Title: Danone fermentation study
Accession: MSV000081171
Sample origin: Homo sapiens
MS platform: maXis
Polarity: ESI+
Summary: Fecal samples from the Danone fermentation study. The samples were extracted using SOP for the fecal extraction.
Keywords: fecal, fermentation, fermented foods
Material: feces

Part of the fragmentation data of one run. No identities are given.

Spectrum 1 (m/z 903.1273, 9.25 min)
mz:87.042 int:3, mz:117.090 int:8, mz:175.132 int:4, mz:273.184 int:3, mz:291.212 int:3, mz:302.202 int:3, mz:314.203 int:3, mz:505.333 int:4, mz:563.378 int:5, mz:587.543 int:3, mz:679.462 int:4, mz:734.534 int:21, mz:735.532 int:6, mz:736.540 int:5, mz:899.147 int:3, mz:899.279 int:4, mz:899.622 int:11, mz:899.760 int:3, mz:899.963 int:3, mz:900.145 int:16, mz:900.257 int:3, mz:900.540 int:3, mz:900.648 int:24, mz:900.749 int:6, mz:901.152 int:14, mz:901.318 int:3, mz:901.620 int:24, mz:903.124 int:100

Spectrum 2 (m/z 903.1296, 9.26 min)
mz:87.046 int:2, mz:99.083 int:2, mz:117.089 int:9, mz:175.131 int:6, mz:206.136 int:2, mz:215.163 int:2, mz:233.174 int:3, mz:255.155 int:2, mz:331.213 int:3, mz:447.297 int:5, mz:505.324 int:2, mz:734.531 int:14, mz:735.532 int:7, mz:736.537 int:3, mz:737.499 int:3, mz:738.502 int:2, mz:795.548 int:3, mz:816.571 int:2, mz:899.118 int:3, mz:899.156 int:3, mz:899.273 int:2, mz:899.617 int:5, mz:899.677 int:7, mz:900.148 int:25, mz:900.641 int:17, mz:901.149 int:13, mz:901.615 int:25, mz:903.127 int:100

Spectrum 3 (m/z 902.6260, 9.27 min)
mz:81.030 int:1, mz:99.082 int:1, mz:117.091 int:5, mz:175.133 int:4, mz:244.169 int:2, mz:273.188 int:3, mz:302.207 int:1, mz:387.238 int:1, mz:505.340 int:1, mz:563.379 int:1, mz:621.416 int:1, mz:679.471 int:2, mz:734.537 int:3, mz:735.535 int:2, mz:737.496 int:1, mz:737.564 int:1, mz:795.543 int:2, mz:796.555 int:1, mz:899.130 int:3, mz:899.618 int:1, mz:899.675 int:4, mz:899.938 int:1, mz:899.984 int:1, mz:900.151 int:21, mz:900.300 int:1, mz:900.538 int:1, mz:900.653 int:18, mz:902.623 int:100

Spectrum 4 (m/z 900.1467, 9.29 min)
mz:101.097 int:7, mz:115.074 int:11, mz:117.092 int:21, mz:175.134 int:13, mz:198.123 int:7, mz:233.172 int:13, mz:271.148 int:9, mz:302.211 int:8, mz:313.199 int:11, mz:331.216 int:9, mz:389.252 int:11, mz:445.287 int:10, mz:505.342 int:16, mz:561.356 int:11, mz:563.387 int:16, mz:620.398 int:7, mz:621.417 int:19, mz:679.467 int:17, mz:680.460 int:15, mz:737.503 int:15, mz:739.511 int:7, mz:795.525 int:10, mz:796.553 int:8, mz:853.586 int:11, mz:897.627 int:7, mz:897.669 int:8, mz:898.165 int:7, mz:900.146 int:100

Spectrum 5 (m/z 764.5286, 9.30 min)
mz:87.044 int:4, mz:99.078 int:5, mz:101.070 int:4, mz:101.093 int:4, mz:117.090 int:6, mz:137.106 int:5, mz:157.123 int:8, mz:233.180 int:4, mz:244.169 int:5, mz:247.831 int:5, mz:302.206 int:5, mz:307.262 int:4, mz:371.241 int:4, mz:383.261 int:4, mz:467.309 int:6, mz:487.325 int:5, mz:496.329 int:6, mz:505.332 int:7, mz:679.474 int:4, mz:737.494 int:6, mz:761.543 int:5, mz:761.858 int:7, mz:762.163 int:4, mz:762.517 int:47, mz:762.644 int:4, mz:762.869 int:17, mz:763.008 int:44, mz:764.529 int:100

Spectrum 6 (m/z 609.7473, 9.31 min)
mz:81.030 int:4, mz:99.078 int:5, mz:117.092 int:6, mz:157.128 int:3, mz:233.175 int:5, mz:234.180 int:4, mz:248.164 int:6, mz:266.257 int:4, mz:267.177 int:4, mz:302.202 int:3, mz:331.230 int:5, mz:350.862 int:3, mz:357.267 int:3, mz:371.242 int:3, mz:389.251 int:5, mz:400.247 int:3, mz:447.292 int:4, mz:467.320 int:3, mz:487.334 int:3, mz:496.335 int:4, mz:563.371 int:4, mz:608.093 int:3, mz:609.751 int:100

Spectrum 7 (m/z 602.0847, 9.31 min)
mz:81.031 int:42, mz:99.078 int:33, mz:115.075 int:47, mz:117.090 int:62, mz:175.132 int:44, mz:186.126 int:36, mz:215.143 int:16, mz:228.820 int:17, mz:233.176 int:26, mz:247.828 int:57, mz:273.188 int:31, mz:291.218 int:18, mz:319.188 int:100, mz:331.210 int:27, mz:364.248 int:22, mz:365.139 int:16, mz:389.247 int:23, mz:390.258 int:18, mz:409.264 int:19, mz:410.268 int:20, mz:437.801 int:15, mz:447.298 int:15, mz:467.306 int:30, mz:505.333 int:35, mz:525.357 int:25, mz:599.446 int:15, mz:599.734 int:19, mz:600.437 int:21

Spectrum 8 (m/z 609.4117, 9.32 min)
mz:81.030 int:4, mz:87.042 int:3, mz:99.076 int:2, mz:117.087 int:4, mz:139.889 int:2, mz:157.119 int:2, mz:175.129 int:2, mz:244.168 int:2, mz:247.830 int:2, mz:267.174 int:5, mz:273.183 int:2, mz:306.200 int:3, mz:310.211 int:2, mz:325.222 int:3, mz:363.917 int:2, mz:380.251 int:4, mz:380.745 int:3, mz:438.281 int:3, mz:438.787 int:2, mz:447.298 int:2, mz:496.337 int:2, mz:505.329 int:6, mz:563.382 int:3, mz:607.420 int:2, mz:607.474 int:3, mz:609.415 int:100

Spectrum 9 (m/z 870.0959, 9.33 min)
mz:87.044 int:69, mz:99.079 int:10, mz:117.092 int:33, mz:175.138 int:13, mz:203.125 int:17, mz:207.120 int:10, mz:229.143 int:14, mz:233.174 int:20, mz:459.208 int:9, mz:533.208 int:9, mz:533.257 int:34, mz:534.258 int:10, mz:563.382 int:16, mz:589.352 int:10, mz:592.270 int:29, mz:593.274 int:59, mz:594.276 int:21, mz:649.419 int:11, mz:820.539 int:9, mz:849.576 int:29, mz:850.080 int:29, mz:850.572 int:16, mz:866.088 int:14, mz:866.595 int:10, mz:867.633 int:22, mz:867.718 int:11, mz:868.125 int:14, mz:870.101 int:100

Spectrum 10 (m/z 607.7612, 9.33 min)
mz:81.029 int:41, mz:99.081 int:85, mz:117.093 int:53, mz:133.834 int:37, mz:157.119 int:38, mz:175.131 int:84, mz:186.126 int:77, mz:233.172 int:62, mz:244.168 int:47, mz:247.826 int:65, mz:248.159 int:37, mz:267.173 int:78, mz:273.186 int:43, mz:305.882 int:45, mz:337.111 int:45, mz:371.235 int:42, mz:380.253 int:61, mz:389.249 int:37, mz:438.285 int:57, mz:447.289 int:98, mz:467.307 int:100, mz:505.331 int:55, mz:563.371 int:62, mz:604.411 int:44, mz:605.366 int:47, mz:605.396 int:71, mz:605.438 int:72, mz:605.472 int:52

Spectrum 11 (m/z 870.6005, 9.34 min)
mz:81.032 int:7, mz:87.044 int:57, mz:88.048 int:10, mz:115.076 int:7, mz:117.096 int:7, mz:175.132 int:8, mz:203.126 int:23, mz:233.171 int:8, mz:258.171 int:7, mz:261.168 int:7, mz:461.226 int:8, mz:475.279 int:9, mz:533.253 int:26, mz:534.258 int:21, mz:593.274 int:43, mz:594.279 int:21, mz:764.190 int:7, mz:787.042 int:7, mz:821.055 int:6, mz:849.577 int:43, mz:850.083 int:25, mz:850.580 int:14, mz:866.587 int:9, mz:867.569 int:10, mz:867.639 int:17, mz:868.119 int:19, mz:868.623 int:14, mz:870.601 int:100

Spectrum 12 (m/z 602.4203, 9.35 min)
mz:81.031 int:80, mz:117.091 int:76, mz:175.129 int:50, mz:186.121 int:76, mz:215.147 int:85, mz:233.174 int:34, mz:244.168 int:65, mz:247.830 int:70, mz:273.189 int:67, mz:302.205 int:33, mz:305.872 int:66, mz:319.188 int:46, mz:331.214 int:45, mz:342.224 int:35, mz:351.226 int:43, mz:371.238 int:34, mz:380.226 int:42, mz:380.752 int:45, mz:389.251 int:100, mz:409.767 int:53, mz:438.286 int:40, mz:447.300 int:94, mz:496.329 int:35, mz:554.369 int:34, mz:563.372 int:41, mz:599.397 int:49, mz:599.451 int:43, mz:599.736 int:33

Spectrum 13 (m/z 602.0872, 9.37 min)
mz:81.028 int:48, mz:99.079 int:48, mz:115.074 int:45, mz:117.090 int:90, mz:175.132 int:96, mz:186.124 int:40, mz:206.138 int:24, mz:215.148 int:30, mz:244.168 int:68, mz:247.829 int:81, mz:248.168 int:85, mz:267.177 int:100, mz:273.186 int:34, mz:273.694 int:40, mz:331.211 int:31, mz:351.195 int:26, mz:380.247 int:50, mz:381.251 int:27, mz:389.248 int:61, mz:438.274 int:37, mz:447.284 int:100, mz:467.312 int:53, mz:467.809 int:33, mz:505.333 int:38, mz:525.348 int:24, mz:554.383 int:26, mz:563.386 int:37, mz:599.420 int:40

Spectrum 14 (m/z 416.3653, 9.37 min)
mz:123.075 int:2, mz:137.057 int:2, mz:138.066 int:3, mz:150.040 int:3, mz:150.068 int:17, mz:151.074 int:85, mz:151.177 int:2, mz:152.081 int:8, mz:165.087 int:2, mz:176.081 int:2, mz:177.094 int:5, mz:191.107 int:23, mz:193.115 int:2, mz:205.119 int:5, mz:416.366 int:100

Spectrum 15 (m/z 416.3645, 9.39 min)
mz:122.072 int:2, mz:123.079 int:1, mz:137.060 int:1, mz:150.068 int:12, mz:151.075 int:54, mz:152.079 int:9, mz:163.076 int:2, mz:165.091 int:2, mz:176.083 int:1, mz:177.091 int:5, mz:178.095 int:1, mz:191.107 int:13, mz:192.111 int:2, mz:205.122 int:2, mz:206.122 int:1, mz:219.139 int:1, mz:416.365 int:100

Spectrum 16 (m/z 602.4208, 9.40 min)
mz:99.082 int:25, mz:117.090 int:100, mz:157.121 int:24, mz:175.132 int:53, mz:186.127 int:74, mz:215.148 int:50, mz:233.173 int:34, mz:244.169 int:38, mz:247.832 int:72, mz:248.165 int:23, mz:267.176 int:38, mz:273.189 int:40, mz:302.212 int:19, mz:305.872 int:22, mz:365.136 int:21, mz:371.247 int:37, mz:380.251 int:58, mz:389.250 int:53, mz:409.269 int:46, mz:438.288 int:35, mz:445.278 int:21, mz:447.298 int:41, mz:467.303 int:33, mz:467.812 int:18, mz:487.320 int:27, mz:505.331 int:27, mz:563.383 int:18, mz:599.452 int:25

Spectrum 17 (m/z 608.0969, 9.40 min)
mz:81.033 int:37, mz:99.080 int:65, mz:117.091 int:41, mz:186.124 int:78, mz:215.147 int:36, mz:233.174 int:48, mz:244.163 int:34, mz:247.832 int:51, mz:267.179 int:100, mz:273.190 int:50, mz:302.207 int:38, mz:305.870 int:71, mz:306.206 int:48, mz:308.298 int:50, mz:313.200 int:42, mz:351.226 int:34, mz:389.246 int:43, mz:409.256 int:43, mz:438.283 int:52, mz:438.788 int:35, mz:447.297 int:97, mz:467.812 int:35, mz:472.390 int:40, mz:505.333 int:61, mz:563.375 int:48, mz:604.899 int:38, mz:605.411 int:42, mz:605.456 int:38

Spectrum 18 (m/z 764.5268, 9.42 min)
mz:101.069 int:7, mz:101.097 int:4, mz:117.090 int:7, mz:175.135 int:4, mz:186.125 int:5, mz:244.170 int:5, mz:267.180 int:5, mz:286.859 int:5, mz:306.216 int:4, mz:337.101 int:4, mz:389.254 int:4, mz:409.275 int:3, mz:447.292 int:6, mz:467.315 int:4, mz:505.338 int:4, mz:525.349 int:5, mz:563.380 int:5, mz:583.897 int:4, mz:621.420 int:7, mz:679.455 int:5, mz:761.574 int:4, mz:762.459 int:4, mz:762.536 int:19, mz:762.600 int:4, mz:762.744 int:4, mz:762.877 int:26, mz:763.006 int:7, mz:764.529 int:100

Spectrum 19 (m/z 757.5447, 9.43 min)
mz:87.045 int:63, mz:99.080 int:89, mz:101.095 int:38, mz:117.090 int:100, mz:157.105 int:61, mz:175.134 int:43, mz:233.175 int:67, mz:267.176 int:59, mz:305.870 int:51, mz:342.917 int:34, mz:363.918 int:32, mz:389.251 int:71, mz:409.272 int:43, mz:447.293 int:51, mz:467.313 int:71, mz:496.337 int:83, mz:496.833 int:52, mz:505.331 int:49, mz:525.349 int:80, mz:554.366 int:40, mz:563.380 int:44, mz:583.391 int:34, mz:612.917 int:33, mz:621.422 int:63, mz:641.441 int:39, mz:679.459 int:36, mz:737.500 int:49, mz:755.540 int:35

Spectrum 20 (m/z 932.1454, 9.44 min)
mz:87.043 int:4, mz:117.090 int:6, mz:157.104 int:2, mz:175.130 int:3, mz:331.222 int:4, mz:405.187 int:3, mz:438.264 int:3, mz:447.289 int:3, mz:563.383 int:3, mz:583.422 int:3, mz:587.537 int:3, mz:591.401 int:3, mz:622.415 int:2, mz:737.511 int:2, mz:778.464 int:2, mz:844.571 int:3, mz:853.586 int:4, mz:874.952 int:2, mz:903.123 int:3, mz:928.140 int:3, mz:928.588 int:2, mz:928.647 int:7, mz:929.166 int:23, mz:929.675 int:25, mz:930.174 int:16, mz:930.539 int:3, mz:930.639 int:32, mz:932.148 int:100

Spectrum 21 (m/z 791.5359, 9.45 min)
mz:81.032 int:12, mz:99.080 int:14, mz:101.070 int:5, mz:115.074 int:12, mz:157.121 int:30, mz:177.122 int:9, mz:206.144 int:7, mz:211.168 int:6, mz:215.137 int:7, mz:227.199 int:5, mz:233.177 int:8, mz:234.178 int:6, mz:291.207 int:6, mz:313.195 int:6, mz:545.368 int:7, mz:739.512 int:6, mz:747.488 int:7, mz:768.536 int:7, mz:769.030 int:6, mz:775.522 int:6, mz:787.534 int:15, mz:787.589 int:7, mz:788.528 int:10, mz:788.584 int:9, mz:789.056 int:36, mz:789.493 int:8, mz:789.555 int:25, mz:791.534 int:100

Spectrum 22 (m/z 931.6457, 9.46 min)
mz:87.043 int:4, mz:99.081 int:2, mz:115.074 int:4, mz:117.092 int:6, mz:175.132 int:3, mz:324.109 int:2, mz:505.333 int:4, mz:585.439 int:2, mz:621.422 int:3, mz:622.444 int:3, mz:679.470 int:7, mz:680.469 int:2, mz:796.590 int:2, mz:844.582 int:2, mz:845.053 int:3, mz:853.605 int:2, mz:911.614 int:2, mz:912.641 int:2, mz:927.729 int:2, mz:928.141 int:4, mz:928.577 int:2, mz:928.644 int:6, mz:928.701 int:4, mz:929.090 int:4, mz:929.169 int:15, mz:929.515 int:2, mz:929.667 int:26, mz:931.645 int:100

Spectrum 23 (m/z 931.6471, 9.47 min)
mz:83.084 int:2, mz:99.079 int:2, mz:101.095 int:2, mz:117.092 int:5, mz:159.141 int:2, mz:175.132 int:2, mz:302.210 int:2, mz:313.207 int:3, mz:389.253 int:3, mz:447.300 int:4, mz:505.332 int:2, mz:563.334 int:2, mz:563.375 int:3, mz:621.423 int:3, mz:679.462 int:3, mz:737.488 int:4, mz:738.507 int:2, mz:796.552 int:2, mz:845.583 int:2, mz:893.620 int:2, mz:912.620 int:2, mz:920.649 int:2, mz:927.671 int:2, mz:928.155 int:2, mz:928.661 int:6, mz:929.166 int:22, mz:929.676 int:17, mz:931.648 int:100

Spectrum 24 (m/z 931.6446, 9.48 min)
mz:99.081 int:2, mz:101.071 int:1, mz:117.090 int:3, mz:175.133 int:3, mz:186.123 int:2, mz:215.148 int:2, mz:233.174 int:1, mz:244.170 int:1, mz:389.254 int:1, mz:447.293 int:2, mz:505.332 int:3, mz:563.375 int:2, mz:563.406 int:1, mz:621.426 int:2, mz:679.460 int:2, mz:737.500 int:2, mz:738.510 int:2, mz:795.552 int:2, mz:853.583 int:2, mz:911.631 int:1, mz:921.150 int:1, mz:927.654 int:1, mz:928.153 int:3, mz:928.653 int:5, mz:929.168 int:23, mz:929.548 int:1, mz:929.672 int:23, mz:931.646 int:100

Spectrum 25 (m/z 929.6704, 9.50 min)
mz:115.074 int:9, mz:117.091 int:12, mz:157.123 int:10, mz:175.134 int:11, mz:233.174 int:10, mz:313.196 int:8, mz:389.247 int:9, mz:447.288 int:12, mz:505.335 int:9, mz:506.336 int:10, mz:563.376 int:7, mz:621.416 int:10, mz:622.419 int:8, mz:677.432 int:8, mz:679.463 int:17, mz:735.487 int:9, mz:737.505 int:15, mz:738.502 int:7, mz:795.544 int:20, mz:796.534 int:8, mz:854.586 int:7, mz:911.622 int:12, mz:921.651 int:7, mz:926.693 int:11, mz:927.190 int:11, mz:927.680 int:9, mz:928.161 int:9, mz:929.673 int:100

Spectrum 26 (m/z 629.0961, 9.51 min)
mz:81.031 int:7, mz:117.090 int:8, mz:157.103 int:3, mz:157.121 int:2, mz:186.123 int:8, mz:215.143 int:6, mz:244.164 int:6, mz:247.830 int:7, mz:248.164 int:3, mz:267.179 int:3, mz:273.182 int:4, mz:286.864 int:3, mz:305.871 int:4, mz:325.197 int:3, mz:351.224 int:2, mz:380.243 int:2, mz:409.269 int:2, mz:438.290 int:3, mz:447.297 int:5, mz:496.326 int:2, mz:563.370 int:3, mz:621.420 int:4, mz:625.495 int:2, mz:626.503 int:2, mz:627.109 int:3, mz:627.447 int:7, mz:627.495 int:3, mz:629.097 int:100

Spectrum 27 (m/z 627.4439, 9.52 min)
mz:81.030 int:49, mz:117.089 int:90, mz:175.131 int:29, mz:186.123 int:46, mz:215.145 int:45, mz:233.178 int:73, mz:244.165 int:29, mz:247.828 int:51, mz:267.177 int:87, mz:273.186 int:30, mz:273.203 int:31, mz:286.855 int:24, mz:302.205 int:29, mz:306.204 int:30, mz:325.221 int:68, mz:380.242 int:34, mz:389.254 int:66, mz:409.266 int:24, mz:447.294 int:70, mz:448.293 int:25, mz:448.320 int:26, mz:505.338 int:50, mz:563.384 int:31, mz:621.424 int:32, mz:624.430 int:24, mz:625.503 int:100

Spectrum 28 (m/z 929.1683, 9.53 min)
mz:115.075 int:7, mz:117.090 int:20, mz:175.136 int:11, mz:233.175 int:8, mz:313.197 int:6, mz:389.256 int:13, mz:447.294 int:22, mz:448.302 int:8, mz:505.338 int:20, mz:506.339 int:8, mz:563.382 int:21, mz:564.382 int:10, mz:621.417 int:22, mz:622.425 int:8, mz:623.417 int:7, mz:679.459 int:29, mz:680.465 int:12, mz:737.498 int:24, mz:738.507 int:11, mz:795.547 int:17, mz:796.552 int:9, mz:853.588 int:16, mz:911.631 int:12, mz:920.647 int:8, mz:926.633 int:8, mz:926.684 int:10, mz:927.187 int:20, mz:929.166 int:100

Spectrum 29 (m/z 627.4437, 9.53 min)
mz:81.031 int:42, mz:101.098 int:47, mz:117.090 int:90, mz:157.122 int:25, mz:175.132 int:37, mz:186.123 int:99, mz:215.144 int:42, mz:244.162 int:28, mz:247.829 int:98, mz:267.179 int:60, mz:267.847 int:37, mz:273.188 int:65, mz:302.207 int:29, mz:305.870 int:25, mz:317.170 int:34, mz:331.211 int:29, mz:389.251 int:60, mz:409.769 int:30, mz:438.291 int:52, mz:447.294 int:82, mz:496.333 int:25, mz:505.334 int:61, mz:563.374 int:41, mz:621.420 int:59, mz:622.428 int:26, mz:625.495 int:100

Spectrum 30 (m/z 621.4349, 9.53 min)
mz:81.032 int:39, mz:99.082 int:22, mz:117.090 int:86, mz:175.133 int:43, mz:186.122 int:54, mz:215.142 int:26, mz:233.173 int:29, mz:244.165 int:32, mz:247.831 int:55, mz:248.167 int:30, mz:273.190 int:32, mz:302.206 int:36, mz:380.246 int:30, mz:409.271 int:24, mz:438.288 int:30, mz:447.292 int:48, mz:467.312 int:22, mz:503.313 int:22, mz:505.337 int:46, mz:506.331 int:23, mz:525.350 int:22, mz:563.382 int:50, mz:618.413 int:27, mz:618.740 int:36, mz:619.318 int:22, mz:619.374 int:100, mz:619.418 int:58, mz:619.749 int:24
